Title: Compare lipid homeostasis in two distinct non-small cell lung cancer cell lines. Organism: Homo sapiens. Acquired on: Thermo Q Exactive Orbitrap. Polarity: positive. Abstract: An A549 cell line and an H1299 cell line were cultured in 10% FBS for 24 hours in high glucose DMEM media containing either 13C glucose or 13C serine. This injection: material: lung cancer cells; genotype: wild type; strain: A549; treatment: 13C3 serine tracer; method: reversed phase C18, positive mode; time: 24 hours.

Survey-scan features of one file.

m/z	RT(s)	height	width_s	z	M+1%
594.3758	415	2.2e5	7	-	-
399.3574	416	7.2e5	5	1	22
421.3393	416	6.2e5	6	1	23
296.2944	416	3.0e5	6	1	22
570.3546	417	1.0e6	6	1	35
350.2295	417	3.1e5	5	-	-
526.3131	417	2.7e5	7	-	-
352.2451	418	1.3e6	5	1	19
389.3115	418	3.8e5	5	1	20
306.2398	418	3.8e5	5	1	21
368.2190	418	3.2e5	5	1	21
592.3364	418	3.0e5	6	1	39
405.3330	418	3.0e5	7	1	28
438.3781	418	2.9e5	9	-	-
504.3076	418	2.6e5	7	-	-
363.3097	418	4.0e5	6	1	22
529.3237	418	3.1e5	7	-	-
380.3363	418	2.6e5	5	-	-
372.1592	418	2.5e5	7	1	23
284.3306	419	3.9e5	14	-	-
638.2698	420	9.2e5	5	1	33
540.3027	420	5.9e5	5	1	31
309.3484	420	4.1e5	7	1	27
331.3302	420	3.2e5	7	-	-
661.2564	420	2.2e5	4	-	-
459.2467	420	2.1e5	4	-	-
437.2020	420	2.0e5	6	-	-
600.3237	421	2.0e6	5	1	26
576.2792	421	1.2e6	5	1	28
534.2944	421	1.0e6	5	1	30
311.1784	421	4.8e5	8	-	-
603.2981	421	4.1e5	6	1	32
524.3340	421	3.8e5	5	1	25
616.2882	421	3.6e5	5	1	35
356.2609	421	3.5e5	8	1	26
594.3066	421	3.1e5	5	1	31
351.1705	421	2.2e5	8	-	-
682.3263	421	2.0e5	5	-	-
529.3978	421	4.4e5	5	1	35
324.2865	421	2.2e5	8	-	-
660.2526	421	1.9e5	5	-	-
478.3273	422	4.4e5	6	-	-
568.3365	422	3.1e5	5	1	33
544.3363	422	1.5e6	5	1	29
302.3045	422	2.7e5	7	-	-
546.3551	423	9.8e5	5	1	34
426.3565	423	3.4e5	6	1	26
258.2786	425	6.2e5	9	1	16
475.2964	425	1.4e6	5	1	28
319.2836	425	4.1e5	5	1	16
497.2788	425	3.3e5	5	1	28
528.3075	425	2.7e5	5	-	-
381.2971	425	2.7e5	8	1	26
454.2919	426	1.4e6	5	1	29
353.1294	426	5.5e5	5	1	26
476.2740	426	4.5e5	6	1	27
419.2338	426	2.3e5	5	1	32
341.2655	426	1.9e5	6	-	-
376.3179	427	5.3e5	6	1	37
325.2343	428	2.7e5	5	1	17
319.2987	428	2.1e5	8	1	28
524.2716	428	2.1e5	6	-	-
480.3078	429	1.6e6	6	1	29
502.2897	429	5.4e5	6	1	28
339.2886	429	5.4e5	6	1	23
251.0464	429	1.5e6	5	1	13
336.3255	429	8.4e5	8	1	25
385.1535	429	2.1e5	5	1	23
570.3548	429	2.0e5	5	1	31
504.3087	430	3.6e5	5	1	29
392.3128	430	1.9e6	7	1	23
306.2398	430	3.6e5	5	1	18
408.2865	430	2.5e5	7	1	32
368.2191	430	2.3e5	5	1	25
352.2452	431	6.9e5	5	1	17
389.3117	431	2.2e5	5	1	23
464.3576	432	9.6e5	6	1	27
297.2396	433	8.8e5	5	1	17
275.2576	433	8.2e5	5	1	19
551.3804	433	9.7e5	5	1	28
602.2954	434	2.7e5	6	1	43
664.2862	434	1.9e5	6	1	40
560.3108	434	1.9e5	6	1	32
550.3497	435	5.5e5	5	1	31
626.3396	435	4.8e5	5	1	28
760.5778	435	1.9e5	5	1	49
457.3282	435	3.5e5	6	1	31
417.3355	435	3.0e5	5	1	23
352.3203	436	1.3e6	6	1	22
374.3022	436	8.1e5	7	1	27
510.3549	437	7.1e5	9	-	-
335.2937	437	3.5e5	8	1	22
509.3324	438	3.3e5	6	1	26
487.3518	439	1.2e6	6	1	28
716.5516	439	2.4e5	6	1	50
269.0991	439	9.8e5	5	1	20
480.3080	440	1.6e6	6	1	28
502.2898	440	5.0e5	6	1	28
532.3366	440	2.9e5	9	1	32
311.2551	440	2.9e5	11	1	16
530.3239	440	2.3e5	6	-	-
383.2139	441	2.8e6	6	1	18
579.4332	441	2.3e6	4	1	36
377.1969	441	7.9e5	6	1	20
465.2172	441	7.0e5	6	1	23
459.2002	441	5.5e5	7	1	20
661.4362	441	5.0e5	4	1	45
384.1929	441	4.6e5	5	1	27
295.1944	441	4.5e5	4	1	17
341.2034	441	4.5e5	6	1	18
650.4388	441	4.5e5	10	1	37
313.2045	441	4.5e5	7	1	18
250.0860	441	4.4e5	5	1	20
655.4186	441	3.6e5	4	1	41
573.4161	441	3.3e5	4	1	33
508.3029	441	3.3e5	5	1	28
423.2068	441	3.0e5	7	1	28
330.1962	441	2.6e5	84	-	-
289.2009	441	2.5e5	7	-	-
677.4323	441	2.1e5	4	1	37
481.2121	441	2.0e5	6	1	26
317.1848	441	1.9e5	5	1	24
207.0322	442	4.7e5	5	-	-
232.0754	442	3.5e5	5	1	15
379.2375	442	3.2e5	5	1	26
438.3784	442	2.5e5	7	-	-
717.6138	443	1.9e5	6	1	39
307.2114	444	7.5e5	85	-	-
672.5253	444	3.1e5	6	1	40
329.1934	444	1.6e6	87	-	-
434.3390	444	2.1e5	11	1	36
321.2271	445	5.1e5	141	-	-
572.3708	445	4.7e5	6	1	36
425.2870	446	2.2e5	5	-	-
420.3315	446	5.3e5	5	1	24
480.3445	447	1.3e6	8	1	28
502.3265	447	3.4e5	9	1	28
670.3804	447	1.9e5	18	-	-
285.2209	448	2.1e5	7	1	21
303.2309	448	2.1e5	8	-	-
482.3603	448	2.8e6	5	1	26
532.3370	448	1.1e6	5	1	29
504.3422	448	8.6e5	5	1	28
349.2584	448	5.3e5	85	-	-
628.4991	448	3.6e5	6	1	41
351.2499	449	2.2e5	5	-	-
409.3785	450	6.0e5	5	1	27
449.3712	450	4.3e5	5	1	30
579.4345	451	2.1e5	5	1	37
325.1582	451	2.3e5	4	1	26
352.3205	451	2.1e5	11	1	26
548.3709	453	2.8e5	9	1	38
623.4523	453	2.0e5	5	2	75
460.2795	454	9.7e5	5	1	22
482.2615	454	4.1e5	5	1	21
440.3148	454	3.5e5	5	1	32
584.4730	454	4.3e5	5	1	36
601.4395	456	2.2e5	5	2	72
327.2269	457	1.0e6	6	1	19
409.2302	457	2.8e5	5	1	22
540.4468	460	5.1e5	5	1	29
579.4276	460	2.6e5	7	2	64
506.3604	460	2.3e5	12	-	-
358.2771	461	5.8e5	9	1	26
536.3709	461	3.8e5	7	1	32
508.3761	461	1.0e6	5	1	28
530.3578	461	3.0e5	5	1	29
341.3522	462	2.0e5	18	-	-
371.1008	463	2.1e6	5	1	28
355.0696	463	1.7e6	5	1	27
559.1312	463	3.0e5	5	1	46
557.4130	463	2.8e5	7	2	70
554.1756	463	6.4e5	5	1	45
628.3560	463	2.0e5	5	1	32
412.2948	463	2.2e5	7	1	26
546.3528	464	2.6e6	5	1	30
684.3957	464	4.7e5	21	1	41
428.3731	465	5.8e5	5	1	26
401.2656	465	2.6e5	5	1	23
496.4204	466	4.6e5	6	1	30
535.3993	466	2.6e5	7	2	73
305.2469	467	5.1e5	9	1	20
259.2418	467	2.3e5	5	1	21
271.2053	467	1.9e5	9	-	-
464.3131	467	8.2e5	6	1	28
353.3408	467	4.6e5	6	1	24
311.1636	467	2.9e5	10	1	23
486.2948	467	2.1e5	6	1	26
430.3884	469	1.4e6	7	1	29
306.8512	469	2.9e5	145	-	-
513.3865	469	3.0e5	5	-	-
482.3232	469	2.0e5	6	-	-
335.2210	470	5.0e5	13	1	25
226.9877	470	2.6e5	56	-	-
369.3470	470	2.4e5	6	-	-
622.4066	470	1.9e5	7	1	43
741.2886	471	2.3e6	5	1	38
656.8079	471	1.6e6	4	2	68
682.3619	471	1.1e6	5	1	45
659.7871	471	1.0e6	4	1	12
